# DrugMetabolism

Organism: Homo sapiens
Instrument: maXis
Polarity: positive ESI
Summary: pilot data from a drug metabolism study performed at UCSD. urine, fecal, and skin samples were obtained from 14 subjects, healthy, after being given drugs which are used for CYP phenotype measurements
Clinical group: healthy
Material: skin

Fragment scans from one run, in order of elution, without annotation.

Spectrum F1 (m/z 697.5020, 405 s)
99.0751 51
101.0935 35
115.0700 30
117.0868 78
175.1296 42
215.1427 28
233.1724 47
247.8315 61
267.1751 40
273.1911 40
302.2074 50
305.8777 38
325.2206 67
342.2210 29
380.2455 28
380.7537 31
389.2520 48
409.2690 92
437.2783 38
438.2908 73
447.2925 67
448.2999 28
467.3067 94
467.8097 36
495.3358 31
496.3324 100
496.8294 60
525.3542 93
525.8594 34
554.3716 32
554.8845 34
563.3712 31
583.3909 39
612.9155 35
621.4189 39
679.4600 49

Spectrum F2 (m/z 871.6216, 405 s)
117.0879 78
121.1047 39
157.1146 41
186.1219 67
233.1730 35
251.1767 30
264.1795 30
273.1861 32
282.1695 30
331.0284 29
357.2004 41
360.7516 43
365.1400 37
389.2560 38
390.2578 64
447.2892 53
448.3096 32
563.4050 35
621.4151 96
622.4266 32
650.9658 37
679.4700 58
737.4998 34
795.5430 37
796.5382 55
867.5953 30
869.6661 31
869.7216 34
871.6173 100

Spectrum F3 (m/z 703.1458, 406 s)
81.0230 16
99.0749 24
101.0882 20
108.0809 37
115.0693 21
117.0861 79
137.1037 37
157.0999 17
157.1189 28
166.1273 39
175.1303 100
186.1210 15
195.1431 16
204.1513 30
233.1741 55
244.1644 26
247.8291 20
262.1940 21
267.1761 16
286.8582 19
349.2556 15
365.1353 100
366.1385 18
380.2467 31
389.2661 20
409.2629 18
409.7706 26
438.7913 27
467.3088 45
468.3148 21
483.3484 17
496.8304 18
525.8502 17
679.4501 25
699.5385 15
701.5535 15

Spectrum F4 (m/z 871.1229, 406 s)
81.0260 19
115.0696 33
155.0670 20
157.1024 57
175.1285 24
186.1185 56
227.1983 18
291.2166 24
302.2189 26
331.2132 21
331.2449 19
349.2581 27
356.9397 20
364.7240 23
390.2581 42
405.2948 33
436.2099 25
447.2961 37
505.3289 21
506.3506 35
563.3710 46
621.4148 38
679.4683 34
737.5000 22
757.5327 18
795.5366 38
853.5898 33
858.6239 24
871.1201 100

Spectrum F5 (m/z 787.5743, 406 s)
87.0376 28
99.0754 23
101.0901 13
108.0821 19
115.0693 17
117.0849 57
132.0986 8
157.1195 22
168.9051 11
175.1261 15
186.1217 15
187.1129 12
191.1738 9
195.1478 18
195.7983 18
196.1432 9
215.1509 22
233.1673 21
269.9487 9
284.2675 12
291.2152 16
302.2008 10
311.7112 9
320.1746 9
321.9725 9
347.2438 9
365.1901 10
445.2324 17
447.2926 10
505.3331 13
563.3741 11
621.4146 16
783.6058 10
783.6363 12
785.5953 9
787.5741 100

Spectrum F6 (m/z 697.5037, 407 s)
101.0907 40
117.0855 28
157.1204 34
175.1289 87
186.1217 42
244.1627 57
247.8356 32
267.1782 68
273.1816 70
302.2083 53
305.8711 60
313.1934 35
322.2112 26
325.2194 42
331.2031 33
351.2322 32
351.7328 38
380.2427 100
380.7494 32
389.2516 37
409.2677 97
409.7766 37
438.2875 61
438.7878 39
447.2911 71
466.3027 35
467.3062 83
467.8071 33
496.3285 92
496.8411 43
505.3387 55
525.3500 69
554.3644 37
621.4136 33
641.4376 25
679.4688 33

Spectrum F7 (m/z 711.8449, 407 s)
81.0233 26
87.0384 30
101.0942 34
108.0803 39
117.0866 100
137.1032 49
157.1175 51
166.1198 28
174.0684 25
175.1265 72
185.1189 30
186.1162 56
215.1477 42
224.1626 44
227.1951 72
233.1693 69
259.8511 32
272.1546 30
291.2130 25
365.1305 89
366.1378 64
389.2458 54
389.7955 28
447.2859 44
505.3366 40
563.3841 30
564.3765 24
621.4138 25
665.7647 24
679.4550 38
680.4568 37
709.4467 35
709.5734 33
710.1262 45

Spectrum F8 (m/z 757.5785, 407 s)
81.0284 6
159.1345 10
179.0656 6
217.1816 9
236.1644 7
237.1065 6
247.8278 10
261.1601 8
273.1869 8
283.2635 9
293.2315 6
302.7051 6
305.8700 6
309.1883 6
313.6744 6
325.2063 6
337.2311 6
408.2520 7
409.2580 6
416.2746 6
421.9534 6
437.2396 6
438.2884 6
438.7923 6
445.2339 7
454.1183 6
461.2576 6
496.8362 6
554.3715 10
583.4039 7
679.4908 7
706.4642 10
754.5286 8
754.5935 7
755.6018 14
757.5825 100

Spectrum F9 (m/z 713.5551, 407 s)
99.0759 14
108.0794 16
115.0703 12
117.0871 37
137.1030 13
157.1168 13
159.1352 15
166.1272 23
175.1299 31
186.1369 13
195.1427 9
204.1491 16
206.1386 9
215.1418 13
233.1720 28
244.1654 9
273.1802 13
291.2139 9
389.2530 10
398.2697 9
447.2953 13
505.3311 12
506.3385 14
563.3806 11
564.3751 10
621.4229 18
679.4546 19
709.5900 10
710.1227 15
710.4758 27
710.8033 26
711.1273 29
711.4705 25
711.5717 27
711.8041 10
713.5558 100

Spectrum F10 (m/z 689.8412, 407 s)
81.0263 14
87.0378 22
99.0745 16
101.0906 17
108.0799 80
115.0697 31
117.0867 100
137.1031 65
157.1216 26
158.1245 12
159.1333 12
166.1257 63
175.1304 82
176.1333 12
186.1205 19
195.1442 32
195.8033 21
215.1481 38
224.1679 23
233.1735 60
234.8311 13
235.1625 21
244.1658 21
253.8454 13
273.1854 23
279.1962 15
291.2145 18
317.8908 20
389.2491 25
407.3073 14
447.2919 29
505.3355 37
506.3439 15
563.3781 25
621.4182 16
679.4638 20

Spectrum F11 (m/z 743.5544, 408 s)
79.0582 9
99.0750 36
101.0658 8
101.0892 21
108.0784 24
115.0709 31
117.0854 81
137.1022 19
157.1216 21
159.1318 9
163.0779 11
175.1282 28
196.1374 10
207.0239 8
217.1752 9
224.1588 17
233.1710 32
235.1645 11
254.9957 9
283.2598 24
291.2197 13
293.2575 10
302.2133 10
368.2605 9
401.1763 9
433.3008 18
437.2910 11
445.3243 9
445.9710 9
483.3623 12
523.3941 14
661.4882 18
681.4886 9
741.4718 10
741.7304 14
743.5612 100

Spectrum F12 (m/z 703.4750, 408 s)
79.0584 10
99.0768 18
101.0898 16
108.0808 22
117.0853 56
137.1028 28
157.1169 16
166.1217 24
175.1314 37
195.1469 21
204.1519 11
232.1138 17
233.1120 8
233.1751 58
234.1747 10
261.1296 20
262.1292 16
267.1726 14
283.2650 16
291.2138 33
325.2165 9
342.2188 14
365.1362 100
366.1353 15
407.3041 12
409.2699 17
425.3101 10
438.7954 20
447.2846 10
467.3113 18
496.3299 11
496.8255 16
526.3641 8
554.3667 21
679.4617 15
700.5208 23

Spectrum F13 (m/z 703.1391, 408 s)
99.0731 32
108.0807 24
115.0711 27
117.0861 77
137.1017 16
157.1201 14
166.1249 18
175.1299 57
195.1461 24
215.1440 19
224.1707 13
228.8167 18
233.1733 54
244.1648 14
247.8282 13
248.1618 19
267.1766 14
273.1650 11
283.2641 12
286.8550 13
287.1909 16
365.1350 100
380.2448 13
409.2787 11
409.7682 17
438.2893 32
438.7937 17
467.3092 12
483.3566 12
496.8311 17
497.3351 12
525.8521 18
583.8918 20
699.5158 39
700.5323 25
701.5505 13

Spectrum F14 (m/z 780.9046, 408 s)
99.0747 29
108.0803 13
115.0678 16
117.0871 100
137.1026 13
157.1180 17
159.1334 11
164.0943 7
166.1245 12
167.1012 6
173.1080 8
175.0887 7
175.1293 54
186.1173 9
193.1958 7
203.0953 6
213.1178 7
215.1501 9
230.1446 6
233.1720 18
271.2350 6
292.2216 7
342.9512 6
348.6931 6
350.2619 6
360.2369 8
408.3168 7
424.3617 6
425.3124 6
426.3292 6
463.3141 7
490.7966 7
523.3729 10
679.4395 9
706.8260 7
737.4979 8

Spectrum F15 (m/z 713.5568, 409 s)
87.0380 12
99.0731 10
101.0928 17
108.0812 42
115.0701 17
117.0864 38
137.1020 16
166.1246 8
175.1296 29
186.1174 15
206.1367 8
215.1530 19
233.1734 32
244.1629 11
253.8470 9
261.1310 9
273.1848 10
291.2177 12
302.7098 8
350.2635 13
365.1432 10
447.2936 12
505.3364 10
506.3427 8
514.3543 8
563.3795 11
621.4203 17
679.4684 15
710.1319 19
710.4594 14
710.5659 8
710.8030 22
711.1337 23
711.4818 14
711.5682 28
713.5516 100

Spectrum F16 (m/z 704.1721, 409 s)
99.0756 21
108.0831 19
115.0713 11
117.0867 35
137.1019 14
155.0784 11
157.1196 25
166.1222 17
175.1300 100
186.1206 13
193.7690 17
204.1536 9
224.1721 10
224.1834 11
233.1732 44
247.8318 11
261.1371 13
262.1366 12
273.2010 14
283.2661 9
319.6842 9
325.2209 20
331.2160 10
349.2657 14
358.2001 15
365.1334 92
366.1379 29
389.2498 10
408.2585 9
409.2675 9
425.3104 10
447.3141 12
496.8277 9
679.4686 10
700.5299 23
702.5060 10

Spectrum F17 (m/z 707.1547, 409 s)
99.0748 25
101.0895 9
108.0804 16
115.0694 15
117.0858 22
137.1028 16
157.1183 11
166.1246 8
175.1297 35
224.1659 8
227.2004 10
233.1711 15
247.8298 8
253.1859 8
262.1909 6
283.2572 6
291.2117 10
349.2575 10
363.9091 7
365.1340 100
366.1398 29
380.2474 6
389.2617 6
409.2685 14
438.2899 7
447.2864 8
496.3307 7
505.3408 9
525.3465 6
563.3755 7
621.4089 7
699.4863 6
704.5076 7
704.8232 6
705.1755 6
707.1508 70

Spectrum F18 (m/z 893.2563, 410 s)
99.0748 16
101.0894 24
115.0731 16
117.0875 45
157.1207 24
175.1317 19
186.1199 46
214.1362 29
215.1431 33
223.0630 15
227.0412 15
233.1748 18
244.1661 45
272.1758 22
273.1862 35
281.0510 16
283.2626 15
285.0128 19
297.0907 17
299.0630 31
302.2061 19
331.2191 17
355.0689 100
356.0726 22
371.1038 100
372.0985 23
373.0965 15
389.2583 20
409.2903 16
429.0837 21
445.1189 23
446.1122 15
563.3706 17
577.1200 25
679.4680 18
891.6268 15

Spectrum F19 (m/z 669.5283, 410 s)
108.0802 5
153.9867 6
177.1085 4
201.0389 4
201.1797 4
229.0723 4
233.1632 5
255.0813 8
272.1873 5
295.0537 4
302.2120 8
303.1919 4
323.1383 3
324.1193 4
325.1936 10
327.2063 3
337.1052 4
344.1355 3
352.7836 4
365.1459 4
366.1440 4
436.1825 3
485.3313 4
515.0651 4
618.0284 3
639.0712 6
643.4839 4
645.6187 4
666.4492 3
666.4828 4
666.5205 10
666.6124 3
666.6575 6
667.4147 7
667.7812 5
669.5274 100

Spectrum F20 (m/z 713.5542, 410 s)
99.0746 21
101.0876 13
108.0800 15
117.0855 33
133.0794 12
137.1038 8
159.1358 9
166.1238 13
175.1298 40
195.8025 11
204.1527 10
215.1609 7
224.1682 7
233.1747 16
234.1739 8
244.1646 7
273.1797 11
291.2211 12
302.2063 9
329.1991 8
349.2569 14
389.2495 11
400.0788 7
409.2666 11
447.2868 11
505.3304 12
621.4274 18
679.4565 16
680.4709 15
710.4740 17
710.7906 10
711.1310 15
711.4684 25
711.5720 36
711.8163 8
713.5571 100

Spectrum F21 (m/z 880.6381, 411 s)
101.0901 28
108.0815 17
115.0687 19
117.0862 90
137.1028 51
157.1197 25
159.1350 28
166.1242 45
175.1305 69
186.1248 10
195.1443 32
204.1490 16
224.1721 25
233.1720 100
253.1931 25
262.2012 29
286.0102 10
289.2040 18
291.2175 27
292.2133 12
301.1015 12
320.2392 22
349.2541 11
358.2621 10
367.2720 13
407.2994 11
417.2473 17
423.2978 12
465.3422 19
475.2846 10
541.3990 18
563.3841 10
624.4200 10
755.5433 14
877.6438 12
880.6357 21

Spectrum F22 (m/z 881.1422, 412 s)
87.0373 12
99.0763 28
101.0903 24
108.0811 65
115.0721 40
117.0856 77
137.1028 54
157.1182 37
159.1331 31
166.1250 20
173.1153 19
175.1291 76
176.1320 19
195.1471 35
204.1499 17
217.0991 17
231.1597 15
233.1738 100
258.1635 15
262.1934 65
273.1999 11
291.2133 58
309.2734 19
320.2386 53
320.7445 15
329.2397 18
349.2606 19
407.3037 14
425.3084 15
433.2964 11
445.3169 15
483.3500 18
484.3610 15
599.4312 16
715.5098 23
879.6084 19

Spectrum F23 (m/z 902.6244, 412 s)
99.0771 2
117.0868 5
133.0889 3
179.0675 3
186.1176 3
215.1946 2
216.1454 2
244.1733 2
249.0586 2
266.1681 2
273.1861 4
302.2073 2
418.7790 3
428.2650 2
521.3087 2
563.3734 3
592.9675 2
621.4042 2
633.9709 2
677.4027 2
737.5076 5
820.8461 3
848.8541 2
875.4892 2
879.7807 3
897.1580 2
899.5689 2
899.6505 3
900.1385 7
900.6595 6
902.6197 100

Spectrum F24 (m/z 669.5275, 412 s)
89.0560 4
105.0433 3
108.0769 5
115.0745 6
141.0847 4
207.1405 3
217.1544 5
225.0732 4
233.1515 13
277.2053 4
280.9448 4
317.1060 5
324.2178 5
342.2365 4
353.0937 4
386.2580 4
391.2474 4
414.2323 3
495.9945 3
497.3531 4
554.3157 3
563.3655 6
563.4971 4
590.0913 6
599.7338 3
611.0460 5
611.4944 3
631.4188 5
656.3845 3
665.5206 5
666.4348 5
666.5895 3
666.7955 6
667.3828 3
667.5425 7
669.5300 100

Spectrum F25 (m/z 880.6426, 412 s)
87.0378 17
99.0751 13
101.0902 45
108.0795 23
115.0719 29
117.0855 45
137.1004 24
157.1158 12
159.1343 17
166.1249 14
173.1182 12
175.1303 100
176.1335 18
195.1447 26
200.1187 10
204.1520 67
215.1579 10
217.1046 15
224.1672 13
233.1735 98
234.1797 12
262.1976 52
291.2155 40
291.7173 17
309.2225 10
309.2818 11
320.2357 30
320.7341 13
349.2542 25
349.7609 14
367.2666 14
378.2761 10
407.3029 13
541.4011 9
599.4458 10
773.5699 11

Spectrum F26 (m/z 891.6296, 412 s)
81.0257 36
115.0674 26
157.1013 24
157.1161 29
175.1304 65
177.1169 19
186.1204 32
206.1365 21
215.1431 29
233.1746 22
244.1644 42
273.1850 81
302.2072 38
330.2206 23
331.2213 27
389.2493 27
418.7692 24
445.2739 20
447.2990 30
505.3372 41
563.3800 37
619.4045 23
621.4026 21
677.4371 20
679.4559 36
680.4527 19
737.4935 28
738.5135 20
793.5355 29
795.5403 25
853.5844 27
854.6071 20
887.5887 47
888.1054 100
888.5995 51
889.5952 20

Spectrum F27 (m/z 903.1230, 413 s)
101.0923 4
157.1269 2
163.1040 2
175.1287 8
203.1292 2
215.1435 3
293.2048 3
313.1976 3
316.2010 3
332.2346 2
352.2538 2
360.7469 2
383.3636 5
412.3833 2
459.2675 3
505.3311 3
563.3500 3
614.0728 3
621.4202 4
640.1152 3
737.4926 3
738.5047 3
793.5564 3
795.5328 3
838.2783 3
853.5975 3
863.2401 3
876.3664 3
883.5934 2
891.3158 2
899.6250 5
900.1439 8
900.6485 7
901.1418 9
901.6161 32
903.1207 100

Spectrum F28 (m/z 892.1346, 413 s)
101.0915 42
115.0704 39
117.0847 84
157.1147 41
175.1304 64
186.1235 45
215.1429 74
233.1722 47
244.1643 100
245.1673 24
273.1883 52
291.2135 22
293.2011 42
302.2067 93
302.7038 24
303.2134 24
331.2249 64
331.7340 21
340.2263 35
389.2624 54
447.2936 42
505.3407 38
563.3762 41
563.8979 24
619.3990 31
621.4271 33
679.4662 29
680.4575 25
737.5009 36
738.5031 23
793.5240 22
795.5474 29
853.5746 46
854.5866 23
888.0966 39
888.6121 35

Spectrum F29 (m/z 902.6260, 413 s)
177.1154 3
186.1246 4
241.1599 2
323.2477 2
331.2267 2
381.8064 2
383.3658 3
447.2830 2
459.2814 2
460.2833 2
503.3036 2
505.3358 2
505.8576 2
546.8928 1
563.3719 2
611.4553 1
621.4093 3
623.4210 2
679.4518 3
731.5577 2
735.4873 2
737.5156 2
738.8685 2
792.9781 2
795.5204 2
796.5446 2
835.9978 2
853.5873 3
892.9730 1
895.5948 2
899.1334 2
900.1447 8
900.6380 8
902.6213 100

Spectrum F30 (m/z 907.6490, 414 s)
133.0820 3
148.1204 3
159.1164 2
161.1430 3
175.1425 3
176.1331 3
203.0876 3
204.1543 4
233.1720 4
291.2124 3
309.2779 2
317.2647 3
320.2340 5
351.2471 2
378.2853 4
384.3725 3
389.2377 4
416.3064 3
459.7883 2
505.1182 2
539.2672 2
799.7829 2
890.1005 3
890.5981 3
902.0699 3
902.5760 5
903.1255 62
903.6270 100
903.7041 9
904.1247 39
904.6276 16
904.8699 3
905.1238 7
905.3048 3
905.6329 3
907.6444 42

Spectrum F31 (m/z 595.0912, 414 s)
81.0215 12
99.0762 31
108.0811 43
116.0719 15
117.0883 47
137.1028 100
138.1058 12
139.0717 12
157.1167 17
166.1241 15
175.1308 43
176.7929 14
185.1130 22
186.1217 10
187.1286 10
190.1174 10
195.1465 31
195.7998 20
196.1426 13
206.1398 33
215.1694 10
224.1772 14
233.1728 63
244.1621 12
253.8492 23
262.2062 18
264.1818 16
291.2165 20
310.3253 19
331.2302 10
349.2608 11
373.0963 14
389.2606 13
434.2943 11
447.2904 15
505.3385 16

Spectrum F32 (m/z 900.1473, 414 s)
87.0386 24
99.0719 30
117.0843 26
157.1040 19
175.1307 26
179.0633 22
204.1507 18
206.1391 18
223.1024 18
258.1679 19
291.2118 24
292.9471 19
302.2055 30
303.2081 22
313.2913 19
331.2349 19
389.2383 22
447.2947 58
447.8216 21
448.3030 44
455.3247 19
459.2805 50
479.0226 22
481.2173 19
505.3339 21
679.4496 32
680.4660 28
737.5222 31
795.5511 36
853.1405 22
853.6039 44
891.7803 25
896.5757 26
897.6776 24
898.5858 19
900.1487 100

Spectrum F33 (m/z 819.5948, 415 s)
101.0563 2
101.0901 4
108.0817 2
115.0662 3
117.0868 3
159.1353 2
175.1245 2
186.1212 2
194.1035 2
205.1522 2
233.1735 3
235.1610 2
256.1846 2
267.1664 4
291.2180 2
309.2776 6
319.1741 2
331.7465 2
332.8634 2
344.2087 2
358.2017 2
360.2521 2
383.3743 2
416.1748 2
484.2679 2
497.3364 3
619.6940 3
622.0422 3
636.4820 3
672.0533 2
714.5541 2
806.2568 2
815.6331 11
816.6251 5
817.6508 3
819.5962 100

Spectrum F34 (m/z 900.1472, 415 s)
99.0788 67
115.0732 59
117.0821 62
175.1269 67
185.1108 51
186.1252 41
215.1431 62
215.1606 64
244.1659 42
256.1530 39
256.2055 42
291.1476 43
297.2943 49
313.2035 54
389.2612 100
447.2828 51
459.2718 80
476.8253 62
494.3659 42
505.3487 49
563.3907 91
581.4252 45
621.4042 100
679.4688 93
729.5499 42
737.3703 39
737.5063 81
796.5617 48
801.9316 46
853.5877 52
857.3516 48
892.1317 55
892.9539 51
893.6633 49
898.1707 58
900.1575 81

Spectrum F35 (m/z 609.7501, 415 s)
87.0376 27
99.0735 28
108.0785 25
117.0869 40
117.9599 14
118.0940 17
146.0451 13
155.0781 12
157.1166 15
173.1136 18
175.1331 30
193.7691 15
194.1043 12
203.0928 19
213.1151 37
213.7837 13
232.1109 24
233.0739 21
233.1353 12
236.2375 15
249.0670 15
251.1875 13
267.0201 15
273.1849 28
291.1423 12
300.1627 13
319.1604 13
328.1862 16
330.1776 14
348.6902 13
389.2532 23
473.2840 29
502.7948 13
599.3082 19
607.4849 22
609.7473 100

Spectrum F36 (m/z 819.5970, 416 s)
115.0684 7
117.0853 8
166.1254 3
173.1311 2
175.1089 2
175.1327 6
186.1167 3
195.1478 3
215.1507 2
231.1638 2
233.1763 3
252.1875 2
253.0447 2
273.1846 5
287.2035 2
291.2165 2
305.8669 2
309.2737 2
325.2102 2
337.0986 2
357.1821 2
380.2638 2
496.8322 3
525.3447 2
554.8782 2
557.3929 2
733.9852 2
736.1281 2
785.5258 2
813.8388 2
815.6432 6
815.9162 2
816.6161 4
816.6558 4
817.4894 2
819.5955 100

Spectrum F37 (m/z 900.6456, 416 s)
99.0727 26
117.0907 22
157.0981 20
175.1389 20
177.1111 28
186.1229 26
233.1689 28
254.1991 20
273.1913 82
302.2149 18
383.3777 25
384.3722 17
389.2468 27
391.2756 20
395.2839 19
447.3015 20
505.3315 44
561.3594 17
563.3910 19
569.0970 17
603.4099 28
621.4322 28
622.4237 19
679.4640 21
680.4830 28
735.4661 20
735.5292 17
737.4922 62
793.5696 17
795.5294 19
853.5923 20
857.9856 17
883.8791 20
897.0831 22
900.6391 100

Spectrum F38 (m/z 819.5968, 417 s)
117.0877 4
134.0823 3
155.0769 4
157.1100 3
175.1331 4
233.1308 3
233.1787 3
244.0114 2
275.2261 2
291.2171 5
306.1973 2
309.2824 9
337.1030 3
354.0370 3
383.3728 3
384.3703 6
384.4096 4
405.2823 2
409.2592 3
447.2910 4
453.2863 3
482.8054 3
523.4686 4
542.5844 2
590.4300 2
631.4868 3
657.4684 3
719.5104 2
773.8734 2
815.5724 2
815.6335 3
816.5408 3
816.6154 3
817.5748 4
817.6325 4
819.5954 100

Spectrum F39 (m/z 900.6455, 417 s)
117.0867 44
133.0821 25
139.1497 21
157.0965 23
157.1206 27
186.1200 68
206.1384 21
215.1438 36
233.1745 25
235.1784 37
245.1561 25
273.1816 22
288.1607 25
291.2143 21
379.8221 22
383.3690 27
405.2176 21
409.2814 21
447.2958 24
459.2812 34
503.2948 38
505.3434 34
621.4086 29
677.5292 24
679.4602 29
737.4524 26
737.4964 36
752.5510 21
795.5452 33
796.5502 37
853.5753 23
893.1356 22
897.6701 34
900.6334 100

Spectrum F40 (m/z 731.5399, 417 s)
87.0383 3
117.0846 7
135.0917 2
157.1174 7
175.1288 6
180.1081 2
195.1411 3
224.0952 3
233.1680 3
262.1815 2
291.2042 2
298.2067 3
307.1013 2
309.2757 7
319.2705 2
320.2361 3
331.2325 3
375.1956 3
384.3735 2
385.2180 2
415.2875 3
417.2436 2
468.2620 3
482.3765 4
488.3679 3
505.3680 2
563.4119 3
636.5132 2
669.4468 3
717.7814 3
727.5909 5
728.0199 3
728.5780 5
729.5633 5
729.6160 8
731.5463 100
